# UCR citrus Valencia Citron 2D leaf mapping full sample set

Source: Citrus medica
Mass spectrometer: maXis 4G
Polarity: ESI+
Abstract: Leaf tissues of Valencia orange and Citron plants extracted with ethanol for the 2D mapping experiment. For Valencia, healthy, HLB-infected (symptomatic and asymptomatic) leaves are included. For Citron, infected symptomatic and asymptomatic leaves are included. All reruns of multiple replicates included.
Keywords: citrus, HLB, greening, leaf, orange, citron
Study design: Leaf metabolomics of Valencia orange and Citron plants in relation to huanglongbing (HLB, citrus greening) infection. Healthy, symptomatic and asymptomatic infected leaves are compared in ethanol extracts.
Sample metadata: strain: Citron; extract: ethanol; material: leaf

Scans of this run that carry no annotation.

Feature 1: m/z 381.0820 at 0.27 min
{154.9797, 1}, {188.0281, 1}, {191.0360, 2}, {199.0403, 3}, {203.0582, 2}, {232.0534, 1}, {233.0497, 1}, {245.0488, 2}
{250.0252, 1}, {263.0241, 1}, {278.0729, 1}, {287.0601, 2}, {305.2072, 1}, {381.0811, 100}

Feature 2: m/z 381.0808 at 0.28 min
{118.9214, 1}, {163.0644, 1}, {203.0594, 2}, {206.0479, 2}, {219.0299, 2}, {235.0140, 1}, {246.9914, 1}, {277.0776, 1}
{289.0711, 4}, {290.0516, 1}, {323.0534, 2}, {342.3407, 2}, {365.0932, 1}, {381.0791, 100}

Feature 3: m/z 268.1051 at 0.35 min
{119.0403, 10}, {136.0630, 100}, {161.0458, 6}, {198.0125, 12}, {256.0582, 7}, {268.1063, 71}

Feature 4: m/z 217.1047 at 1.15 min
{98.9830, 6}, {103.0066, 6}, {122.9942, 8}, {123.0399, 7}, {133.9247, 6}, {147.0333, 9}, {165.0269, 6}, {176.9542, 6}
{177.9744, 7}, {193.9335, 9}, {210.9473, 7}, {211.9393, 5}, {213.9264, 8}, {217.1052, 100}

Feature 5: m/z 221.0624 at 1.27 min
{108.0756, 5}, {147.0421, 3}, {148.0315, 3}, {151.0403, 3}, {169.9763, 4}, {176.0218, 4}, {183.0041, 4}, {185.0815, 18}
{185.9583, 4}, {186.0926, 23}, {187.0988, 6}, {207.0709, 4}, {209.9567, 3}, {221.0612, 100}

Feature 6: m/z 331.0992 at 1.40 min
{147.9521, 12}, {229.0289, 10}, {240.8407, 9}, {245.1000, 8}, {264.8814, 5}, {265.9173, 9}, {273.9650, 9}, {289.0908, 9}
{308.0365, 10}, {328.0316, 10}, {331.0989, 100}

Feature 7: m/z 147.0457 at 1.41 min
{105.0198, 9}, {119.0546, 10}, {120.0678, 8}, {141.0431, 10}, {141.9583, 7}, {147.0460, 100}

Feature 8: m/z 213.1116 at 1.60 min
{143.9958, 4}, {187.9535, 12}, {213.1126, 100}

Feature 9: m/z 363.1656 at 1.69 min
{172.9900, 9}, {216.1107, 6}, {229.9075, 7}, {280.8020, 5}, {283.1788, 5}, {297.0202, 7}, {305.1639, 15}, {305.8495, 5}
{331.9627, 7}, {363.1663, 100}

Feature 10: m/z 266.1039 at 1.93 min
{84.0431, 9}, {91.0608, 19}, {129.9936, 10}, {130.0511, 100}, {134.9651, 10}, {147.0453, 10}, {148.0586, 41}, {193.1312, 13}
{194.9915, 12}, {197.0350, 14}, {220.0914, 9}, {223.0949, 10}, {230.0791, 13}, {230.9341, 9}

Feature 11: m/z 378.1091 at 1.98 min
{87.0444, 18}, {137.0343, 21}, {137.0623, 43}, {138.0428, 27}, {145.0460, 34}, {179.0670, 26}, {180.0797, 23}, {197.0805, 100}
{199.0865, 17}, {219.0604, 17}, {233.0258, 19}, {237.0409, 17}, {245.0135, 17}, {304.9718, 19}

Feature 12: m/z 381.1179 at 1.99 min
{185.0236, 6}, {208.9068, 6}, {211.1337, 5}, {217.0103, 5}, {218.0561, 6}, {220.0711, 11}, {299.9075, 6}, {314.1467, 9}
{331.2096, 5}, {340.0535, 8}, {341.1746, 11}, {354.9280, 6}, {379.0741, 11}, {381.1192, 100}

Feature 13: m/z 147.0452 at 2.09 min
{91.0509, 7}, {119.0485, 21}, {128.9550, 7}, {133.9282, 4}, {133.9443, 4}, {147.0464, 100}

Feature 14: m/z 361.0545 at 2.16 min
{147.0441, 35}, {148.0484, 8}, {169.0225, 11}, {215.0172, 83}, {217.0211, 7}, {225.0152, 9}, {262.1475, 9}, {278.0315, 10}
{295.0544, 11}, {303.3708, 13}, {316.1648, 9}, {338.0645, 9}, {340.0453, 8}, {361.0573, 100}

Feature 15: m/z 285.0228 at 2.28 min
{108.0440, 8}, {113.0938, 22}, {130.0196, 7}, {147.0433, 7}, {155.9755, 10}, {156.0142, 100}, {157.0159, 7}, {173.1033, 10}
{219.0152, 16}, {238.0376, 7}, {243.0538, 8}, {245.0430, 15}, {253.0333, 10}, {285.0250, 90}

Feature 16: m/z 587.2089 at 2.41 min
{185.0942, 7}, {212.9205, 5}, {227.1009, 6}, {251.0320, 5}, {253.1019, 6}, {279.1018, 8}, {313.1783, 6}, {386.1629, 5}
{441.1931, 7}, {533.1822, 6}, {543.2256, 8}, {568.7358, 6}, {571.1848, 7}, {587.2084, 100}

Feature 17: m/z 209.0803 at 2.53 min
{121.0234, 8}, {143.0169, 14}, {160.9904, 10}, {166.9652, 11}, {171.9580, 12}, {173.0379, 9}, {186.9954, 12}, {194.0845, 9}
{196.9765, 12}, {200.0992, 11}, {200.9430, 10}, {202.9921, 10}, {207.1121, 12}, {209.0807, 100}

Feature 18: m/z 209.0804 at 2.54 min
{105.0335, 7}, {116.0165, 6}, {125.0831, 6}, {136.0384, 7}, {158.9938, 6}, {184.9743, 6}, {185.9832, 9}, {186.9793, 8}
{187.0700, 6}, {188.0214, 6}, {194.0257, 9}, {204.9331, 9}, {205.0201, 8}, {209.0808, 100}

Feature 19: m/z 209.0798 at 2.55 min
{105.0349, 8}, {124.9867, 7}, {127.0786, 9}, {129.9842, 10}, {139.0678, 11}, {147.0127, 7}, {150.9827, 7}, {175.0179, 9}
{177.0140, 11}, {179.0211, 10}, {184.9682, 11}, {185.0870, 9}, {198.0441, 9}, {209.0814, 100}

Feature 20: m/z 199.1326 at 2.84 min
{84.9578, 7}, {98.9782, 8}, {126.9531, 9}, {134.9890, 8}, {158.9611, 6}, {159.9658, 8}, {163.1032, 7}, {176.0134, 7}
{176.9687, 19}, {185.9787, 7}, {187.0367, 6}, {199.1321, 100}

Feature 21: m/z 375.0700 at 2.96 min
{147.0453, 10}, {169.0301, 7}, {205.1371, 6}, {211.0235, 5}, {212.0223, 3}, {229.0340, 63}, {230.0340, 8}, {346.0683, 3}
{361.0187, 2}, {375.0716, 100}

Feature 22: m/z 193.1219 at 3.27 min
{97.1078, 5}, {107.9658, 9}, {175.0223, 11}, {177.0583, 7}, {193.1239, 100}

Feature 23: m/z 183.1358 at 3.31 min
{122.0524, 12}, {123.0440, 14}, {128.9567, 12}, {137.0540, 14}, {141.9599, 63}, {149.0450, 9}, {159.0050, 11}, {159.9688, 23}
{162.0562, 10}, {163.0162, 9}, {163.0551, 9}, {170.0600, 15}, {175.9174, 16}, {183.1362, 100}

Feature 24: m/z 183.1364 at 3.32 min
{84.0437, 4}, {88.9316, 5}, {95.0509, 4}, {113.9986, 9}, {141.9607, 18}, {155.0195, 4}, {159.0527, 5}, {159.9722, 11}
{170.9864, 4}, {176.0679, 5}, {176.9864, 5}, {177.0590, 11}, {177.9709, 4}, {183.1376, 100}

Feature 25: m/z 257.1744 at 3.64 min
{154.9626, 13}, {168.1995, 8}, {174.9795, 9}, {185.9728, 13}, {194.9514, 8}, {197.1139, 9}, {198.1037, 7}, {210.0477, 18}
{228.0442, 5}, {236.8909, 10}, {241.0174, 6}, {243.9055, 8}, {257.1719, 100}

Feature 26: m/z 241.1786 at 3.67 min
{82.0314, 6}, {109.1010, 7}, {124.0780, 6}, {165.0905, 6}, {170.9942, 5}, {173.9954, 6}, {177.9762, 5}, {178.9967, 6}
{182.9618, 6}, {191.1255, 6}, {196.0960, 5}, {224.0186, 7}, {231.0234, 8}, {241.1812, 100}

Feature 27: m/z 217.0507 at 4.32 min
{116.0005, 11}, {123.0176, 10}, {131.0345, 9}, {161.0801, 10}, {173.9805, 12}, {174.0323, 10}, {194.9782, 13}, {196.0023, 13}
{196.1331, 11}, {199.9857, 10}, {201.0300, 10}, {202.0268, 97}, {205.0777, 10}, {217.0513, 100}

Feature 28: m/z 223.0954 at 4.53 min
{84.9594, 5}, {163.0841, 6}, {164.9727, 7}, {176.9800, 6}, {177.0132, 4}, {182.9888, 5}, {186.0460, 5}, {186.9484, 7}
{188.9286, 5}, {194.9807, 5}, {196.0220, 5}, {207.0614, 5}, {210.0424, 6}, {223.0956, 100}

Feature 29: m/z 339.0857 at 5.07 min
{174.9871, 3}, {201.0574, 4}, {238.9984, 7}, {254.0241, 24}, {255.0198, 7}, {259.9478, 4}, {272.0364, 9}, {273.0341, 4}
{277.1279, 4}, {288.0185, 6}, {325.0193, 4}, {333.0788, 5}, {337.1070, 11}, {339.0869, 100}

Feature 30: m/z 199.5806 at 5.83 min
{117.9567, 14}, {123.9840, 13}, {158.9614, 18}, {159.0700, 13}, {173.9833, 17}, {174.0542, 41}, {176.0586, 16}, {182.0425, 13}
{186.0252, 13}, {188.0719, 100}, {189.0159, 15}, {189.1037, 20}, {190.0729, 16}, {192.0838, 15}

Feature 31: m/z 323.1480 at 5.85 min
{205.0121, 6}, {249.9863, 7}, {260.1200, 8}, {261.1161, 6}, {278.9114, 6}, {283.8110, 5}, {285.8124, 4}, {287.7535, 3}
{290.0081, 3}, {290.0605, 4}, {323.1458, 100}

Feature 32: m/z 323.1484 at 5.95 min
{123.1189, 7}, {140.0047, 6}, {180.0096, 12}, {234.9612, 10}, {254.1906, 6}, {263.0730, 8}, {277.9723, 12}, {287.0294, 6}
{295.9429, 6}, {303.0276, 9}, {323.1495, 100}

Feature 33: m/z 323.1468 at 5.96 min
{105.0383, 8}, {117.0921, 11}, {134.9681, 13}, {176.0439, 6}, {207.0037, 9}, {292.0486, 6}, {293.9334, 7}, {294.9504, 11}
{313.8801, 7}, {317.0586, 7}, {323.1491, 100}

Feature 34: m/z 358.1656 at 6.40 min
{119.0196, 5}, {131.0879, 4}, {133.0940, 6}, {228.0636, 4}, {233.0568, 5}, {237.0647, 5}, {259.1309, 5}, {261.9886, 4}
{264.9757, 4}, {277.1352, 7}, {277.1672, 5}, {293.0588, 9}, {324.0106, 4}, {358.1665, 100}

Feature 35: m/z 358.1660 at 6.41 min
{85.0162, 3}, {95.0664, 2}, {104.0159, 3}, {130.9955, 2}, {156.0434, 3}, {176.9952, 3}, {182.0363, 3}, {214.1250, 3}
{235.1193, 2}, {277.1451, 11}, {311.0687, 10}, {317.1848, 3}, {351.8521, 2}, {358.1658, 100}

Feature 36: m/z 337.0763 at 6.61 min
{159.0075, 6}, {174.8996, 6}, {176.9781, 8}, {182.9890, 4}, {233.8471, 7}, {281.0622, 6}, {284.8563, 6}, {287.0762, 9}
{304.9485, 8}, {308.9105, 8}, {314.2103, 5}, {320.9966, 6}, {328.3521, 7}, {337.0756, 100}

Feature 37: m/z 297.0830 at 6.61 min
{130.8890, 43}, {188.9772, 43}, {191.0000, 40}, {223.0358, 75}, {225.0421, 100}, {230.9947, 70}, {265.0160, 48}, {266.0214, 45}
{266.9990, 48}, {271.0052, 43}, {281.0524, 35}, {282.0497, 80}, {283.0297, 73}, {283.9409, 65}

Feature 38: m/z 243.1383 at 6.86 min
{80.9478, 12}, {141.9632, 15}, {145.1069, 8}, {170.1606, 8}, {173.9845, 7}, {187.0394, 8}, {206.9990, 9}, {213.1005, 9}
{213.9437, 16}, {218.9800, 7}, {221.0178, 12}, {224.0446, 9}, {227.9518, 6}, {243.1392, 100}

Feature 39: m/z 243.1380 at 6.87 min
{80.9254, 6}, {125.0378, 8}, {147.0043, 10}, {177.0546, 11}, {185.0495, 6}, {193.9828, 17}, {194.9956, 17}, {200.0965, 9}
{215.0212, 7}, {218.9601, 6}, {219.8997, 6}, {221.1537, 10}, {243.1353, 100}

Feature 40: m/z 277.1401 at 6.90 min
{90.9766, 4}, {95.0886, 5}, {130.9962, 5}, {148.0531, 5}, {155.8814, 5}, {156.0369, 16}, {158.9915, 7}, {165.0516, 4}
{203.9936, 6}, {217.1096, 5}, {228.0257, 5}, {246.9580, 4}, {249.1165, 5}, {277.1388, 100}

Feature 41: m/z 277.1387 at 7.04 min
{106.0741, 8}, {117.9547, 6}, {119.0896, 6}, {125.0356, 6}, {139.0041, 6}, {149.0125, 10}, {156.0371, 8}, {210.0074, 6}
{233.8979, 8}, {240.9975, 7}, {252.0834, 8}, {261.2248, 9}, {275.2768, 8}, {277.1393, 100}

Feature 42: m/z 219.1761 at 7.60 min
{140.9989, 21}, {141.9730, 9}, {173.0185, 9}, {173.9930, 10}, {174.9977, 11}, {175.1135, 10}, {177.0335, 11}, {177.0709, 9}
{185.9946, 11}, {201.1685, 11}, {203.0548, 14}, {203.9956, 12}, {213.1480, 14}, {219.1780, 100}

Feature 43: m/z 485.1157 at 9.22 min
{193.0737, 2}, {270.9996, 1}, {285.0118, 1}, {298.0833, 1}, {299.0686, 2}, {304.0098, 1}, {337.9046, 1}, {338.1189, 2}
{371.8642, 1}, {374.0861, 2}, {375.1650, 2}, {466.3677, 1}, {467.1309, 1}, {485.1158, 100}

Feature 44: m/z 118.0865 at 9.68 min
{76.9289, 8}, {118.0864, 100}

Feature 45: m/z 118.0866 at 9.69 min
{77.9323, 10}, {106.5191, 13}, {118.0877, 100}

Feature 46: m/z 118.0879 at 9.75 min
{76.9344, 10}, {105.5092, 10}, {118.0850, 100}

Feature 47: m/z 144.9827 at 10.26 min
{104.0456, 6}, {121.9673, 37}, {123.9646, 17}, {128.9771, 8}, {131.9660, 4}, {133.9618, 8}, {144.9849, 100}

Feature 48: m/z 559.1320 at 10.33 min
{226.0510, 2}, {262.1530, 3}, {268.1075, 2}, {286.0257, 3}, {290.0414, 4}, {297.0778, 2}, {298.0832, 4}, {357.0760, 4}
{373.1329, 2}, {374.0808, 2}, {431.0672, 2}, {465.8072, 4}, {551.9719, 2}, {559.1334, 100}

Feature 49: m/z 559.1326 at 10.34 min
{205.1996, 1}, {223.0437, 1}, {224.0634, 1}, {225.0435, 1}, {225.0641, 2}, {284.0506, 1}, {366.9578, 1}, {369.2493, 1}
{371.1131, 1}, {373.0815, 2}, {373.1015, 2}, {530.8550, 1}, {544.7746, 1}, {559.1314, 100}

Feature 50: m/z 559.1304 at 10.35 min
{197.1918, 1}, {253.0382, 1}, {284.0409, 1}, {299.0515, 1}, {344.8179, 1}, {372.1153, 1}, {373.1014, 1}, {374.0959, 1}
{503.4074, 1}, {515.9194, 1}, {543.4099, 1}, {548.4750, 1}, {554.8532, 1}, {559.1325, 100}

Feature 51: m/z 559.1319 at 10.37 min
{75.0435, 6}, {125.9577, 3}, {153.0891, 8}, {223.0767, 4}, {283.0394, 6}, {286.0096, 6}, {357.1128, 8}, {373.0998, 9}
{467.2687, 6}, {479.1216, 4}, {559.1297, 100}

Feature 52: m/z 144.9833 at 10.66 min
{84.9586, 17}, {86.0414, 12}, {101.8848, 6}, {104.0445, 11}, {117.9536, 9}, {121.9673, 100}, {122.9644, 10}, {123.9631, 9}
{131.9618, 13}, {144.9800, 54}

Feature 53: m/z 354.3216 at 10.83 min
{77.0041, 7}, {85.0476, 8}, {117.0750, 7}, {158.0316, 8}, {202.0717, 8}, {311.2756, 6}, {311.9028, 13}, {312.1193, 6}
{313.2900, 22}, {315.2982, 9}, {317.1388, 7}, {331.3065, 72}, {332.3055, 21}, {354.3215, 100}

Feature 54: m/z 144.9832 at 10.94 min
{85.0393, 5}, {103.9596, 17}, {104.0410, 9}, {121.9656, 70}, {123.9571, 11}, {131.9631, 34}, {133.9746, 7}, {144.9851, 100}

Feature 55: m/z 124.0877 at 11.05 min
{115.9619, 12}, {124.0864, 100}

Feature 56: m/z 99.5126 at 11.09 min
{88.0080, 71}, {88.5051, 83}, {97.0086, 56}, {99.5141, 100}

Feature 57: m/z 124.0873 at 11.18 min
{123.0933, 16}, {123.1130, 4}, {123.9625, 16}, {124.0873, 100}

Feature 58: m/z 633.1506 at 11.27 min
{123.0439, 2}, {210.0002, 2}, {224.0631, 2}, {226.0449, 2}, {237.9864, 2}, {285.0086, 2}, {299.2153, 2}, {355.0652, 3}
{382.9700, 3}, {417.2987, 3}, {566.9987, 3}, {618.4027, 5}, {621.9310, 3}, {633.1519, 100}

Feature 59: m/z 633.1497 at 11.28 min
{149.0524, 1}, {223.0601, 3}, {225.0396, 1}, {287.0112, 1}, {355.0688, 1}, {357.0701, 1}, {359.0281, 1}, {361.0298, 1}
{372.1191, 1}, {373.1022, 2}, {374.0975, 2}, {447.1131, 1}, {448.1271, 1}, {633.1489, 100}

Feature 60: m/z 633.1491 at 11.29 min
{225.0442, 1}, {225.0696, 1}, {227.0644, 1}, {285.0026, 1}, {287.0056, 1}, {356.0721, 1}, {357.0627, 1}, {371.1012, 3}
{372.1022, 2}, {373.1000, 3}, {447.1187, 1}, {539.8738, 1}, {631.4575, 1}, {633.1493, 100}

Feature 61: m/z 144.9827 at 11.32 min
{121.9673, 100}, {123.9639, 6}, {131.9627, 21}, {133.9730, 3}, {144.9844, 64}

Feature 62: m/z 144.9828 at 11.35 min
{102.9610, 6}, {103.9605, 5}, {117.9572, 5}, {121.9660, 100}, {123.9642, 13}, {131.9617, 19}, {132.9633, 6}, {144.9808, 55}

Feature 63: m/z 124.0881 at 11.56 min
{82.9394, 3}, {124.0872, 100}

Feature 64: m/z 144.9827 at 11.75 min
{98.0959, 5}, {121.9657, 100}, {122.9719, 9}, {123.9660, 8}, {131.9610, 17}, {133.9708, 6}, {144.9837, 77}

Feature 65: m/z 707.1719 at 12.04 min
{151.0405, 2}, {160.9679, 3}, {174.0127, 2}, {213.0027, 2}, {227.0426, 3}, {285.0133, 3}, {287.0083, 6}, {298.0800, 2}
{299.0692, 6}, {357.1066, 2}, {447.1183, 7}, {559.8749, 3}, {664.9433, 3}, {707.1691, 100}

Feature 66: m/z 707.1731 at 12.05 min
{149.0422, 2}, {223.0651, 1}, {225.0480, 2}, {287.0047, 1}, {297.0834, 1}, {300.0576, 2}, {355.0686, 2}, {356.0724, 1}
{361.0243, 1}, {372.1035, 2}, {373.1062, 2}, {446.1228, 2}, {447.1163, 2}, {707.1691, 100}

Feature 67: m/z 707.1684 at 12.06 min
{167.0581, 1}, {225.0433, 1}, {266.9971, 2}, {283.0627, 1}, {357.0721, 1}, {359.0284, 1}, {360.0276, 1}, {373.1029, 2}
{447.1000, 2}, {448.1224, 1}, {449.1165, 1}, {659.6825, 1}, {678.6663, 1}, {707.1699, 100}

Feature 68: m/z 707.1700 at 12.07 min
{203.0356, 2}, {204.9880, 2}, {282.0618, 2}, {299.0706, 8}, {347.9955, 2}, {358.0661, 2}, {371.1103, 4}, {372.1154, 3}
{373.0994, 6}, {393.0907, 2}, {431.0980, 2}, {447.1116, 2}, {567.8013, 3}, {707.1730, 100}

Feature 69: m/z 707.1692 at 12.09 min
{119.0001, 8}, {297.0939, 8}, {298.0827, 7}, {303.0195, 6}, {341.0250, 6}, {355.0858, 8}, {358.0727, 11}, {366.7979, 6}
{430.0911, 9}, {446.1270, 6}, {546.8562, 10}, {580.9404, 9}, {678.3243, 8}, {707.1707, 100}

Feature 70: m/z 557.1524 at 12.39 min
{221.1396, 3}, {279.1003, 2}, {342.7551, 2}, {344.7916, 2}, {344.8527, 2}, {358.0720, 3}, {372.1080, 4}, {373.1020, 4}
{417.0594, 3}, {447.1157, 3}, {523.7784, 2}, {538.6683, 2}, {552.6410, 2}, {557.1514, 100}

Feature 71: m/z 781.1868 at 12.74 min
{223.0638, 2}, {224.0675, 2}, {285.0096, 2}, {299.0621, 3}, {301.0634, 2}, {355.0687, 2}, {356.0733, 2}, {371.0994, 3}
{372.1072, 2}, {373.0952, 4}, {445.1273, 2}, {447.1223, 2}, {448.1130, 2}, {781.1885, 100}

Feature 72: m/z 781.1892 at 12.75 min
{149.0447, 2}, {223.0667, 3}, {285.0074, 4}, {300.0810, 2}, {355.0730, 5}, {356.0698, 2}, {371.1024, 3}, {372.1064, 5}
{373.1046, 5}, {375.0965, 2}, {429.0857, 2}, {431.0952, 4}, {446.1204, 3}, {781.1874, 100}

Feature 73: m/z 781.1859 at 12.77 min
{168.0410, 5}, {196.1115, 8}, {223.0574, 5}, {225.0706, 6}, {284.8431, 7}, {301.0534, 6}, {313.0081, 7}, {355.2587, 5}
{371.0993, 7}, {430.0675, 7}, {431.0848, 6}, {590.9222, 7}, {743.1964, 5}, {781.1847, 100}

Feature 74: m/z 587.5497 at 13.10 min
{91.9789, 2}, {107.9646, 3}, {215.9958, 2}, {222.8714, 3}, {238.8905, 3}, {246.8673, 2}, {290.8041, 2}, {327.3361, 2}
{347.9973, 3}, {503.3193, 3}, {545.7224, 1}, {587.5530, 100}

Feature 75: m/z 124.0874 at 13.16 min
{119.9578, 1}, {124.0876, 100}

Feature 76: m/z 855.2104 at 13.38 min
{223.0646, 7}, {267.0010, 5}, {299.0641, 7}, {300.0615, 5}, {355.0714, 9}, {356.0746, 8}, {357.0686, 8}, {371.1018, 15}
{372.1043, 14}, {373.0993, 10}, {445.1196, 5}, {446.1265, 6}, {447.1155, 5}, {855.2064, 100}

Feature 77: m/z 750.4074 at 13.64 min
{219.0959, 4}, {331.1401, 4}, {487.1877, 6}, {693.3503, 11}, {694.3433, 5}, {695.3651, 3}, {709.3806, 100}, {710.3849, 45}
{711.3836, 34}, {712.3832, 12}, {750.4075, 3}

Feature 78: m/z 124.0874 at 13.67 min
{123.0929, 8}, {123.9647, 10}, {124.0384, 5}, {124.0877, 100}

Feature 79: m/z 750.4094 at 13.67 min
{219.0921, 5}, {331.1494, 4}, {471.1541, 6}, {653.3046, 4}, {693.3494, 11}, {694.3606, 8}, {695.3438, 4}, {709.3808, 100}
{710.3851, 38}, {711.3795, 36}, {712.3857, 18}

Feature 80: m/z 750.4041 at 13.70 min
{219.0950, 4}, {331.1483, 4}, {387.2159, 3}, {487.1897, 5}, {693.3485, 15}, {694.3483, 8}, {695.3495, 8}, {696.3616, 3}
{709.3796, 100}, {710.3849, 45}, {711.3823, 38}, {712.3756, 18}

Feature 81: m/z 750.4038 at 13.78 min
{273.9157, 6}, {331.1533, 11}, {447.1609, 6}, {471.1453, 6}, {489.1646, 5}, {581.2324, 6}, {653.3052, 5}, {693.3471, 18}
{695.3527, 7}, {709.3823, 100}, {710.3030, 6}, {710.3838, 42}, {711.3758, 65}, {712.3801, 17}

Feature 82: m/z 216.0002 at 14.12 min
{87.9542, 8}, {87.9762, 86}, {90.9763, 11}, {133.9346, 11}, {171.9789, 6}, {173.9928, 100}, {174.9985, 12}, {187.0615, 12}
{198.1238, 5}, {215.9988, 13}

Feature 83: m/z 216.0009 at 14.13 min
{80.9406, 8}, {87.9756, 29}, {90.9657, 9}, {133.0223, 9}, {135.0887, 9}, {173.9904, 100}, {192.0918, 4}, {195.0390, 6}
{197.1799, 11}, {207.1326, 4}, {208.0778, 7}, {216.0026, 18}

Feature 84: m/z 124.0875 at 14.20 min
{123.0923, 6}, {123.1095, 2}, {123.9646, 18}, {124.0388, 17}, {124.0876, 100}

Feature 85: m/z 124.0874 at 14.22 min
{107.0618, 2}, {124.0872, 100}

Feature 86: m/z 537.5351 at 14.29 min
{123.0758, 4}, {216.9162, 4}, {261.8610, 4}, {281.2920, 10}, {282.2830, 100}, {283.2885, 10}, {283.3184, 4}, {299.3095, 15}
{300.3175, 3}, {336.9890, 3}, {404.1040, 4}, {494.0384, 4}, {520.7635, 5}, {537.5394, 64}

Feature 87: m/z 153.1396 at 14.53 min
{135.0522, 10}, {153.1390, 100}

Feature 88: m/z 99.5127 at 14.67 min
{77.9996, 6}, {79.0002, 3}, {83.9984, 5}, {88.0044, 65}, {89.0011, 31}, {97.0104, 100}, {98.0067, 34}

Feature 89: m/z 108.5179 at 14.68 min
{80.9396, 12}, {86.0042, 12}, {86.9877, 14}, {87.0046, 75}, {96.0091, 10}, {97.9533, 7}, {98.0131, 100}

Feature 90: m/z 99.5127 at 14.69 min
{78.9983, 19}, {79.9971, 3}, {88.0062, 47}, {89.0023, 14}, {94.0053, 3}, {96.0110, 5}, {97.0097, 100}, {97.0394, 4}
{98.0058, 19}

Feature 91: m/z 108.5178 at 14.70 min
{86.0085, 17}, {87.0053, 100}, {88.0297, 9}, {96.0106, 96}, {98.0138, 42}, {99.9543, 10}
